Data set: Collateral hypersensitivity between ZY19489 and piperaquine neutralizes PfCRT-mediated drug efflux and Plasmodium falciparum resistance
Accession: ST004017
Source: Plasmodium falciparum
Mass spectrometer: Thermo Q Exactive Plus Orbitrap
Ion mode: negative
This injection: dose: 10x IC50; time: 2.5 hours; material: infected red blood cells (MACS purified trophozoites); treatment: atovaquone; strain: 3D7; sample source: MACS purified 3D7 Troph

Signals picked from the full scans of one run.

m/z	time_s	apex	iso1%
497.398	1144	5.4e4	-
327.230	1144	3.6e5	18
298.167	1144	1.7e5	-
376.235	1144	1.4e5	-
291.186	1144	1.2e5	-
353.319	1144	1.1e5	-
457.403	1144	8.8e4	-
443.387	1144	5.5e4	-
482.362	1144	5.3e4	-
366.303	1145	3.9e5	21
445.189	1145	3.3e5	32
251.214	1145	2.7e5	19
255.209	1145	2.4e5	-
304.214	1145	1.0e5	-
461.184	1145	8.2e4	-
297.148	1145	5.7e4	-
526.424	1145	5.8e4	-
324.181	1146	2.4e5	-
308.261	1146	2.1e5	18
338.166	1146	1.5e5	-
511.377	1146	1.4e5	29
525.393	1146	1.4e5	26
345.277	1146	9.3e4	-
498.393	1146	8.8e4	-
483.346	1146	8.6e4	-
304.170	1146	8.4e4	-
366.194	1146	6.3e4	-
440.124	1146	6.2e4	-
444.296	1146	5.7e4	-
276.055	1146	5.7e4	-
338.272	1147	4.3e5	21
335.212	1147	4.2e5	15
469.330	1147	2.9e5	26
262.182	1147	1.8e5	-
308.188	1147	1.8e5	20
542.419	1147	1.4e5	26
278.154	1147	1.2e5	-
267.172	1147	1.0e5	-
541.388	1147	9.3e4	-
346.209	1147	7.1e4	-
362.231	1147	6.8e4	-
495.382	1147	5.9e4	-
376.194	1147	5.9e4	-
420.201	1147	5.4e4	-
250.218	1147	1.5e5	-
490.265	1147	8.7e4	-
524.409	1147	6.9e4	-
369.249	1147	6.0e4	-
527.408	1147	5.7e4	-
467.162	1147	5.7e4	-
297.172	1147	5.5e4	-
553.388	1148	4.5e5	31
300.183	1148	4.1e5	-
304.195	1148	1.2e5	-
471.262	1148	7.5e4	-
592.435	1148	5.3e4	-
372.221	1148	5.2e5	18
415.232	1148	3.1e5	17
397.309	1148	2.6e5	-
392.207	1148	1.8e5	-
406.192	1148	1.6e5	-
537.356	1148	1.3e5	-
271.204	1148	1.2e5	-
371.225	1148	1.1e5	-
346.180	1148	1.1e5	-
935.229	1148	1.0e5	-
539.372	1148	8.6e4	-
566.419	1148	7.2e4	-
335.199	1148	6.3e4	-
593.420	1148	6.2e4	-
400.291	1148	5.2e4	-
415.356	1149	1.7e5	25
621.414	1149	1.5e5	-
420.223	1149	7.1e4	-
610.446	1149	6.7e4	-
433.315	1150	7.7e4	-
318.193	1150	5.3e4	-
434.312	1150	1.5e5	-
389.246	1150	1.2e5	-
367.225	1150	7.8e4	-
357.314	1150	6.9e4	-
398.312	1150	6.5e4	-
317.201	1150	6.4e4	-
327.266	1150	6.0e4	-
936.232	1150	5.2e4	-
294.172	1151	5.1e5	17
479.387	1151	7.6e4	-
365.246	1151	3.0e5	22
411.241	1151	1.3e5	-
313.167	1151	1.0e5	-
283.240	1151	8.4e4	-
319.217	1152	2.9e5	16
346.261	1152	2.9e5	17
373.313	1152	2.3e5	21
418.317	1152	2.0e5	20
394.295	1152	1.4e5	-
356.282	1152	8.7e4	-
395.329	1153	2.1e5	20
408.280	1153	1.6e5	-
526.461	1153	1.1e5	-
